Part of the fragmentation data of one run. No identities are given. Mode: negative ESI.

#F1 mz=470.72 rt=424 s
	126.90 = 75
	172.99 = 9
	325.19 = 19
	470.72 = 100

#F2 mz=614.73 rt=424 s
	114.99 = 20
	126.90 = 100
	526.35 = 19
	540.74 = 25
	541.75 = 39
	542.75 = 41
	543.74 = 20
	544.74 = 54
	612.74 = 18
	614.74 = 36

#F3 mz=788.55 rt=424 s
	126.91 = 65
	310.83 = 34
	312.84 = 88
	314.83 = 40
	512.67 = 76
	591.60 = 34
	592.59 = 83
	593.59 = 36
	594.58 = 100
	788.54 = 43

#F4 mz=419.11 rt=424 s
	126.90 = 100
	286.74 = 14

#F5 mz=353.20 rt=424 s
	312.17 = 11
	353.20 = 100

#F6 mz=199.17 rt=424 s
	181.16 = 2
	199.17 = 100

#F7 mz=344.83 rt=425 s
	126.90 = 100
	297.25 = 9
	298.25 = 6
	344.83 = 40

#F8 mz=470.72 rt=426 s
	126.91 = 64
	325.18 = 6
	325.19 = 6
	326.19 = 5
	470.73 = 100

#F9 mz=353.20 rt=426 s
	220.14 = 19
	353.20 = 100

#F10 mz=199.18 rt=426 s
	181.16 = 4
	199.17 = 100

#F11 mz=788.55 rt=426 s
	126.91 = 32
	310.84 = 39
	312.84 = 100
	314.83 = 38
	510.67 = 31
	511.67 = 29
	512.66 = 62
	592.59 = 62
	594.59 = 74
	788.55 = 50

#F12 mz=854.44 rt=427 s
	126.91 = 17
	325.18 = 100
	326.19 = 26
	328.19 = 8
	592.57 = 11
	594.57 = 12
	672.50 = 16
	674.50 = 26
	852.43 = 10
	854.44 = 10

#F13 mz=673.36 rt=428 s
	126.90 = 100
	325.18 = 89
	326.15 = 10
	327.17 = 13
	673.36 = 70

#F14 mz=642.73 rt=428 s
	126.90 = 100
	172.84 = 33
	569.73 = 27
	570.74 = 85
	640.74 = 34
	642.72 = 74

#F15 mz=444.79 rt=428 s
	126.91 = 100
	325.18 = 44

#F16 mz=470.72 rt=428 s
	126.90 = 89
	325.18 = 19
	470.72 = 100

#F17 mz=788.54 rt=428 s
	310.83 = 42
	311.84 = 44
	312.84 = 100
	314.83 = 53
	512.67 = 56
	514.66 = 39
	592.59 = 96
	594.59 = 87
	596.58 = 41
	788.55 = 75

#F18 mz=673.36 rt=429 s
	126.90 = 84
	216.83 = 22
	325.18 = 100
	326.19 = 17
	458.76 = 10
	673.36 = 30

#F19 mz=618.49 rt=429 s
	126.91 = 100
	224.91 = 25
	273.01 = 38
	544.75 = 27

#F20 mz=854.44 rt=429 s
	126.91 = 34
	325.18 = 100
	326.19 = 37
	327.19 = 9
	390.74 = 18
	590.57 = 10
	592.57 = 16
	672.50 = 33
	674.50 = 15
	852.44 = 14

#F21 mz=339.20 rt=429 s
	130.09 = 32
	339.20 = 100

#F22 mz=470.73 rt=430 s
	126.90 = 73
	325.17 = 13
	325.19 = 55
	470.72 = 100

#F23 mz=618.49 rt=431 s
	126.91 = 100
	316.81 = 15

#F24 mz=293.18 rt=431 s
	221.16 = 65
	293.18 = 100
	293.21 = 19

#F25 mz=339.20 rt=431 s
	130.08 = 24
	339.20 = 100

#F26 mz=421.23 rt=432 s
	126.90 = 70
	325.19 = 21
	339.20 = 20
	421.22 = 100

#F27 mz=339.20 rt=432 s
	161.39 = 9
	339.20 = 100

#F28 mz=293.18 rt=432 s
	293.18 = 100

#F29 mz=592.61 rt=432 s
	126.90 = 100
	216.83 = 13
	325.19 = 12
	352.85 = 14
	372.75 = 12
	430.76 = 20

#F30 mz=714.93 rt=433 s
	126.90 = 100
	325.18 = 2

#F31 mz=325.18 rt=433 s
	183.01 = 1
	293.54 = 1
	325.18 = 100

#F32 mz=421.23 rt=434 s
	126.90 = 49
	325.19 = 43
	339.20 = 65
	421.22 = 100

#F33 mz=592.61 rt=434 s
	126.91 = 100
	172.84 = 28
	266.83 = 19
	351.85 = 24
	374.75 = 25
	430.76 = 23

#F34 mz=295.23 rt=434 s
	137.10 = 25
	295.23 = 100

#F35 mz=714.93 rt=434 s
	126.90 = 100

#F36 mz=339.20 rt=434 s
	126.91 = 5
	339.20 = 100

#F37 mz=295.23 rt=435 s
	141.13 = 26
	295.18 = 42
	295.23 = 100

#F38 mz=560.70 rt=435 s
	126.91 = 100

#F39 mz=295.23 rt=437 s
	155.14 = 25
	188.94 = 19
	195.14 = 17
	295.23 = 100

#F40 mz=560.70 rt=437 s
	126.90 = 100
	170.84 = 27
	350.97 = 25

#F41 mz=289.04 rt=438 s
	245.20 = 100

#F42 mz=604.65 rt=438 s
	116.93 = 15
	126.91 = 100

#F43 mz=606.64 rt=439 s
	126.90 = 100
	172.84 = 11
	255.23 = 12

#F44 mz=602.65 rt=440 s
	126.91 = 100
	276.80 = 21

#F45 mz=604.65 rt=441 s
	126.91 = 100

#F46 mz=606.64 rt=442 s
	126.19 = 6
	126.90 = 100

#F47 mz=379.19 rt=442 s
	294.90 = 62
	339.19 = 98
	339.20 = 100

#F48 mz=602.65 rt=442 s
	126.90 = 100

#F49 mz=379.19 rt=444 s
	339.20 = 100
	340.19 = 40

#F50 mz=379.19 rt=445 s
	126.91 = 29
	339.20 = 100

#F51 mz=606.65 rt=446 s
	126.91 = 100
	214.83 = 6
	276.80 = 7

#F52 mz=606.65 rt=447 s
	126.91 = 100
	216.84 = 5

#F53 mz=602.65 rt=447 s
	126.91 = 100
	172.84 = 16
	275.06 = 23

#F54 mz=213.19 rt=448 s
	170.85 = 36
	213.19 = 100

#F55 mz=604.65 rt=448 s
	119.85 = 6
	126.90 = 100
	174.84 = 6
	218.83 = 6
	562.15 = 7

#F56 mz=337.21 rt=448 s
	126.90 = 18
	209.16 = 21
	337.21 = 100

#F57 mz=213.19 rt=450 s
	170.85 = 81
	213.19 = 100

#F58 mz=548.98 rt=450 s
	114.98 = 21
	126.90 = 17
	339.20 = 28
	475.00 = 15
	476.00 = 67
	476.99 = 100
	478.00 = 42
	478.99 = 36
	546.98 = 21
	548.98 = 58

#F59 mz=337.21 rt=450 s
	184.02 = 19
	209.15 = 22
	337.21 = 100

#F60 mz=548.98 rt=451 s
	114.98 = 15
	126.91 = 13
	253.09 = 12
	253.22 = 11
	476.00 = 33
	476.99 = 100
	477.99 = 37
	478.99 = 46
	546.98 = 12
	548.98 = 55

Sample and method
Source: Asparagopsis taxiformis
Acquired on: Bruker timsTOF
Preparation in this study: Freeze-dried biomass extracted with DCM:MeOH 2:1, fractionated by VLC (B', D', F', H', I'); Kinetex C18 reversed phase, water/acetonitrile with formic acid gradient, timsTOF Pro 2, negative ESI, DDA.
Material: gametophyte thalli
Time: Fall
Sampling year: 2021
Run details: fractiontype: F'; temp: 27
Project: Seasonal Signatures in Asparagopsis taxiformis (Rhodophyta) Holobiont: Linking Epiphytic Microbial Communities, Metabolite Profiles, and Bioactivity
